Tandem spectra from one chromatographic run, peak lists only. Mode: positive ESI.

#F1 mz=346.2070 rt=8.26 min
<productMz>246.145 220.175 220.162 220.134 203.149 166.012 161.126 138.094 137.120 133.063 128.079 127.077 122.063 96.054</productMz>
<ab>281 1000 250 124 124 167 114 204 122 101 141 667 172 119</ab>

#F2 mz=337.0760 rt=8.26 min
<productMz>297.133 291.189 278.187 277.195 222.110 219.143 219.093 213.205 209.130 201.086 193.166 137.108 127.041 127.034</productMz>
<ab>413 481 577 413 1000 365 606 365 413 413 413 365 346 394</ab>

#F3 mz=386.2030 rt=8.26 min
<productMz>369.248 368.206 366.177 345.206 330.231 309.264 307.277 288.143 287.175 261.073 260.057 186.101 173.116 171.121</productMz>
<ab>467 665 355 402 645 496 393 1000 561 411 533 383 552 402</ab>

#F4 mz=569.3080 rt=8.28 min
<productMz>553.320 553.301 552.329 481.274 476.355 441.732 401.189 393.204 380.207 344.315 310.097 309.271 305.163 305.153</productMz>
<ab>408 444 444 407 398 1000 824 380 426 435 361 315 818 375</ab>

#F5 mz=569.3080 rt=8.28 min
<productMz>553.319 533.334 528.296 523.238 471.308 455.268 450.251 421.362 355.226 354.256 351.264 305.163 276.135 133.110</productMz>
<ab>655 615 564 474 1000 795 526 487 731 551 526 833 602 500</ab>

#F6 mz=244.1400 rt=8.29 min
<productMz>176.150 163.094 162.105 162.092 159.071 145.078 145.067 144.084 144.073 120.094 119.091 119.084 117.071</productMz>
<ab>54 50 153 1000 43 101 150 204 71 39 61 65 97</ab>

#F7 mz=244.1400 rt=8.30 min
<productMz>171.032 164.098 163.102 163.094 162.092 157.088 145.062 144.087 144.079 120.089 119.096 119.087 119.080 117.071</productMz>
<ab>43 54 36 97 1000 71 117 98 216 63 52 182 69 104</ab>

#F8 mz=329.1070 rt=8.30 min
<productMz>312.258 289.156 288.167 283.209 247.223 239.185 235.087 227.146 223.138 198.132 177.092 163.111 142.091 141.080</productMz>
<ab>611 361 491 343 333 333 370 352 380 537 919 1000 398 352</ab>

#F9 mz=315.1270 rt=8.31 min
<productMz>310.819 275.176 274.214 254.159 227.160 227.137 223.140 220.211 206.191 163.112 147.121 146.105 105.066 86.103</productMz>
<ab>310 293 638 457 552 379 310 397 250 1000 259 724 267 327</ab>

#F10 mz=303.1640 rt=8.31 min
<productMz>288.273 243.190 229.135 219.103 212.243 207.107 202.087 172.112 163.074 159.122 133.101 133.069 123.116 91.053</productMz>
<ab>1000 500 350 438 400 738 363 350 463 489 500 363 363 674</ab>

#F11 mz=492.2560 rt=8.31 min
<productMz>453.175 415.244 395.255 384.201 355.216 352.179 351.190 351.178 323.186 320.160 319.151 292.160 291.166 291.157</productMz>
<ab>245 196 208 237 646 351 639 1000 388 494 967 204 913 393</ab>

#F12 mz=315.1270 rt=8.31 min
<productMz>271.240 202.152 191.109 177.124 173.033 163.111 159.055 155.094 151.117 129.067 121.105 107.087 107.052 91.059</productMz>
<ab>1000 424 674 359 359 402 478 478 348 424 511 693 413 772</ab>

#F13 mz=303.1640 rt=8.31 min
<productMz>276.075 263.121 257.238 217.115 216.102 191.020 181.057 169.109 163.079 160.046 122.111 122.058 106.062 91.057</productMz>
<ab>510 633 694 551 735 1000 735 837 490 531 510 633 510 980</ab>

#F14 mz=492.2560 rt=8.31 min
<productMz>492.257 396.792 351.178 323.187 320.171 319.158 292.166 291.160 279.131 263.161 259.142 251.050 231.142 223.165</productMz>
<ab>596 208 1000 514 171 799 119 348 126 173 175 131 159 171</ab>

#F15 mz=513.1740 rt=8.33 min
<productMz>419.156 376.130 375.121 332.142 331.143 331.129 327.712 308.237 281.082 167.115 135.083 135.072 121.029 107.049</productMz>
<ab>194 161 1000 252 449 168 75 80 853 74 244 82 145 71</ab>

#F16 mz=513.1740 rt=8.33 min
<productMz>467.196 376.130 375.148 375.123 332.139 331.148 331.133 282.087 281.081 237.097 135.091 135.082 121.067 121.033</productMz>
<ab>125 313 172 1000 200 150 648 174 663 159 218 382 128 335</ab>

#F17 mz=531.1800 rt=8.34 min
<productMz>420.152 419.149 376.130 375.135 375.118 331.135 282.081 281.096 281.080 135.080 123.045 121.067 121.059 121.029</productMz>
<ab>170 1000 100 314 369 169 72 134 917 323 70 86 68 65</ab>

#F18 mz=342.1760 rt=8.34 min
<productMz>249.088 247.138 217.127 177.091 158.066 151.076 149.101 135.079 132.088 126.062 123.082 121.029 95.090 95.053</productMz>
<ab>76 59 94 111 54 62 183 52 52 59 1000 117 238 78</ab>

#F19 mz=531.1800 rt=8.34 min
<productMz>419.149 401.138 376.132 375.124 331.133 282.083 281.097 281.083 255.097 197.092 136.077 135.084 135.077 121.067</productMz>
<ab>1000 61 256 677 133 123 110 521 67 62 72 200 177 122</ab>

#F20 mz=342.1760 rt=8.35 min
<productMz>217.128 205.046 189.059 131.095 124.093 123.081 121.066 121.033 95.091 95.086 95.080 95.053 95.047 83.088</productMz>
<ab>87 63 108 65 59 1000 80 196 75 66 63 97 61 54</ab>

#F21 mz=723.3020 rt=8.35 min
<productMz>723.312 682.244 649.305 642.240 641.352 530.142 504.727 492.257 459.130 457.340 393.178 311.134 303.148 249.177</productMz>
<ab>1000 17 27 22 18 32 18 26 27 16 18 17 16 15</ab>

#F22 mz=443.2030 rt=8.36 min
<productMz>323.191 321.082 319.149 291.158 263.170 263.157 259.133 241.127 241.113 235.136 231.139 203.143 193.921 113.965</productMz>
<ab>240 170 216 1000 385 275 545 514 154 206 644 215 413 464</ab>

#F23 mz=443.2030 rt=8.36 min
<productMz>319.165 291.170 291.159 273.148 263.166 259.138 241.134 241.124 235.135 231.139 203.141 193.926 193.917 113.965</productMz>
<ab>336 289 818 386 542 433 186 546 175 1000 240 338 181 402</ab>

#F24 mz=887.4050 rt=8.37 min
<productMz>887.403 601.272 600.287 600.261 599.266 311.132 311.117</productMz>
<ab>1000 16 30 48 423 61 22</ab>

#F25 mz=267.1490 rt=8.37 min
<productMz>238.160 217.199 211.148 161.065 149.134 133.103 133.096 131.085 123.118 121.095 107.093 107.083 105.072 91.057</productMz>
<ab>639 883 781 687 658 767 697 746 588 797 667 790 1000 846</ab>

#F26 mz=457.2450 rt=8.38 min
<productMz>314.178 233.099 232.098 220.135 215.074 205.086 187.085 187.073 167.105 138.059 135.086 135.079 119.088 100.114</productMz>
<ab>299 230 1000 322 597 325 485 679 279 430 538 205 266 792</ab>

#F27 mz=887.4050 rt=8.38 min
<productMz>887.403 600.268 599.265 312.133 311.127</productMz>
<ab>1000 71 398 13 67</ab>

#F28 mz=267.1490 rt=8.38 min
<productMz>225.151 217.194 190.186 170.115 142.057 141.025 135.114 133.102 123.119 121.101 119.083 105.075 95.086 93.075</productMz>
<ab>470 1000 579 422 421 401 490 559 425 956 663 391 761 408</ab>

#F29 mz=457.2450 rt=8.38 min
<productMz>441.277 439.276 331.254 318.135 314.185 233.095 232.097 205.085 202.140 187.076 182.084 138.057 135.082 100.111</productMz>
<ab>300 163 144 139 129 207 1000 242 132 847 132 622 393 224</ab>

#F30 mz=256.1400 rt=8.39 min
<productMz>241.150 238.160 227.124 226.126 223.138 214.124 213.160 212.107 201.116 200.121 200.109 186.095 172.123 109.103</productMz>
<ab>51 75 42 389 181 1000 48 45 95 122 890 92 77 49</ab>

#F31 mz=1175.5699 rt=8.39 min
<productMz>1086.260 1042.398 949.450 909.538 887.404 874.362 827.293 807.448 776.291 599.268 492.255 486.318 311.151 184.084</productMz>
<ab>199 281 222 228 743 398 304 275 222 1000 281 386 392 275</ab>

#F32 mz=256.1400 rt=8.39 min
<productMz>241.146 227.127 226.124 223.148 223.136 215.128 214.124 212.100 200.108 186.128 186.094 182.096 154.073 109.105</productMz>
<ab>58 77 604 66 96 97 1000 55 991 58 127 57 48 52</ab>

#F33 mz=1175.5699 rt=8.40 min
<productMz>1167.998 1134.948 1107.371 1088.225 1032.893 969.913 887.403 748.066 746.257 659.168 611.407 600.257 599.265 177.088</productMz>
<ab>104 109 98 178 210 88 505 101 88 77 96 117 1000 93</ab>

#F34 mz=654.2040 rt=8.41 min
<productMz>620.191 620.173 619.178 561.122 471.182 471.161 414.123 413.122 266.110 265.115 265.103 208.072 207.067 149.025</productMz>
<ab>163 76 472 45 127 188 101 246 81 225 337 81 1000 207</ab>

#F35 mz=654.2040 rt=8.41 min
<productMz>620.193 619.182 561.141 472.167 471.183 471.162 414.123 413.124 355.082 265.108 208.072 207.065 149.028 149.020</productMz>
<ab>175 458 84 84 62 142 99 312 58 728 59 1000 164 78</ab>

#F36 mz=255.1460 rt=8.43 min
<productMz>238.159 223.135 205.196 200.109 135.116 121.111 121.100 109.108 109.102 107.087 95.088 95.082 93.071 81.072</productMz>
<ab>1000 407 576 924 590 469 535 822 898 886 442 634 384 910</ab>

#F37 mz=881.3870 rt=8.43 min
<productMz>881.390 817.892 775.121 755.768 713.197 708.296 693.370 592.745 577.217 448.233 431.215 317.308 186.225 133.086</productMz>
<ab>1000 97 134 165 134 87 144 87 155 79 123 87 113 131</ab>

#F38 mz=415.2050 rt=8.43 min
<productMz>319.172 319.147 291.165 263.179 263.165 259.138 259.125 235.095 231.149 231.138 203.148 185.145 175.148 175.108</productMz>
<ab>252 409 1000 279 665 479 315 316 399 920 382 362 296 314</ab>

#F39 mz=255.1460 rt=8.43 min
<productMz>241.089 238.160 223.136 205.198 200.114 168.080 167.091 135.117 123.119 121.100 109.101 95.085 93.070 67.055</productMz>
<ab>201 1000 228 315 498 218 206 366 533 491 714 577 366 239</ab>

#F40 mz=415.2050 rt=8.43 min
<productMz>319.171 319.152 291.161 273.154 263.172 259.139 235.172 231.139 231.126 213.134 203.143 191.109 163.971 95.090</productMz>
<ab>163 329 1000 236 511 272 241 728 225 174 182 149 169 211</ab>

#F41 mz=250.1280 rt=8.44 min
<productMz>236.141 235.137 222.121 221.121 220.114 208.112 133.106</productMz>
<ab>66 328 125 1000 71 36 32</ab>

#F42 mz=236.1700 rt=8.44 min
<productMz>222.130 222.116 221.125 221.115 208.118 208.108 207.108 206.099 149.061 140.108 135.119 122.103 112.082 107.088</productMz>
<ab>94 202 874 1000 138 189 120 161 146 101 137 152 108 121</ab>

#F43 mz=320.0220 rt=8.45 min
<productMz>275.124 199.053 194.150 193.148 150.098 131.089 112.082 112.074 111.068 110.070 110.061 107.090 92.049</productMz>
<ab>31 34 97 1000 46 51 66 124 926 58 443 30 35</ab>

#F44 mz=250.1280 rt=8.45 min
<productMz>236.146 235.137 234.127 232.102 222.132 222.120 221.121 220.116 220.105 208.113 206.102 107.087</productMz>
<ab>46 459 38 30 169 98 1000 88 44 72 37 39</ab>

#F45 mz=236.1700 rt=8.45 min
<productMz>234.198 234.180 222.127 221.122 208.111 207.103 206.106 193.107 163.160 107.096 107.083 95.088 93.067 91.058</productMz>
<ab>68 79 120 1000 83 121 107 100 81 78 65 70 71 75</ab>

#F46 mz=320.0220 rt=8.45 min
<productMz>285.164 279.091 194.152 193.147 179.104 123.083 112.077 112.071 111.068 110.070 110.060 92.053</productMz>
<ab>48 49 87 675 34 38 64 63 1000 50 366 30</ab>

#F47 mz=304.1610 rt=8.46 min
<productMz>191.152 179.110 178.135 161.102 161.093 159.121 141.035 141.027 135.124 135.045 109.103 95.051 85.066 57.071</productMz>
<ab>132 348 174 255 294 153 238 131 162 155 194 172 1000 268</ab>

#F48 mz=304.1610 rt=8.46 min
<productMz>288.111 263.145 179.105 161.110 161.095 151.130 144.093 141.032 133.098 120.085 105.069 95.083 95.046 85.067</productMz>
<ab>173 108 543 151 308 167 170 273 124 151 111 132 215 1000</ab>

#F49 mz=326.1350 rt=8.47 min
<productMz>309.188 227.103 203.108 201.093 189.124 182.156 176.108 175.122 175.106 157.068 147.076 120.090 69.075 55.058</productMz>
<ab>129 154 1000 120 112 115 148 154 143 174 115 92 165 126</ab>

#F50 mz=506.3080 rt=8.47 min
<productMz>506.304 489.306 427.278 383.241 368.211 295.190 226.120 225.115 223.170 223.159 133.092 133.084 89.064 83.084</productMz>
<ab>50 45 45 99 41 178 86 1000 41 55 111 112 84 54</ab>

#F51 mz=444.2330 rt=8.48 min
<productMz>444.230 426.336 277.143 263.126 241.128 241.119 231.103 203.113 203.102 193.917 154.977 113.970 113.963 112.972</productMz>
<ab>187 251 619 233 1000 315 269 350 257 641 201 571 717 182</ab>

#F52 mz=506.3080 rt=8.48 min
<productMz>506.310 489.299 401.271 340.219 335.220 324.124 301.117 295.198 283.151 226.120 225.126 225.112 153.094 133.085</productMz>
<ab>135 72 82 98 77 153 87 277 72 111 177 1000 112 213</ab>

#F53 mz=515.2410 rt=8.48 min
<productMz>457.243 455.282 452.757 426.268 389.235 389.189 345.194 305.137 278.235 237.099 232.169 223.190 220.980 213.153</productMz>
<ab>602 421 477 409 443 489 364 1000 375 409 409 409 500 364</ab>

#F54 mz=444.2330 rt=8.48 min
<productMz>321.085 309.172 282.154 277.152 277.140 263.142 263.122 241.128 237.107 235.135 203.107 193.923 113.969 113.961</productMz>
<ab>197 260 255 171 181 180 297 1000 205 328 343 848 156 558</ab>

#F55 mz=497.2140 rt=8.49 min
<productMz>497.214 480.330 415.178 311.156 311.137 309.143 254.144 211.097 210.097 210.085 147.121 146.994 110.035 89.062</productMz>
<ab>267 112 92 248 116 290 88 116 202 1000 122 146 170 92</ab>

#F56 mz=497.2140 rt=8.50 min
<productMz>439.324 415.307 403.128 355.152 311.159 310.135 309.151 240.155 210.095 210.085 186.143 123.041 110.037 110.016</productMz>
<ab>99 116 204 130 313 158 123 114 483 1000 103 154 147 121</ab>

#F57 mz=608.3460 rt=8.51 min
<productMz>590.362 590.338 567.229 430.280 427.268 402.275 400.214 383.250 311.225 295.205 295.190 294.020 225.114 103.039</productMz>
<ab>301 126 139 167 260 271 216 242 157 258 286 131 1000 193</ab>

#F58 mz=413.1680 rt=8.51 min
<productMz>353.211 302.173 291.140 291.130 290.137 289.133 210.187 187.117 163.973 162.977 161.973 161.966 121.945 119.092</productMz>
<ab>107 90 97 127 1000 205 123 432 205 172 116 87 82 88</ab>

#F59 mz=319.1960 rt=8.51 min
<productMz>255.217 239.108 203.112 197.027 189.121 174.078 166.166 163.049 159.129 149.137 133.104 128.985 105.073 93.068</productMz>
<ab>791 333 1000 400 314 562 314 457 333 362 324 533 305 362</ab>

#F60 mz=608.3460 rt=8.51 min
<productMz>608.342 591.343 531.323 518.831 400.253 384.259 384.249 383.248 339.218 299.142 295.195 295.184 225.113 133.085</productMz>
<ab>301 132 204 192 214 279 162 366 117 142 273 157 1000 122</ab>

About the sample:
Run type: blank
Project: CoverCrop RootExudates LCMS/MS DDA
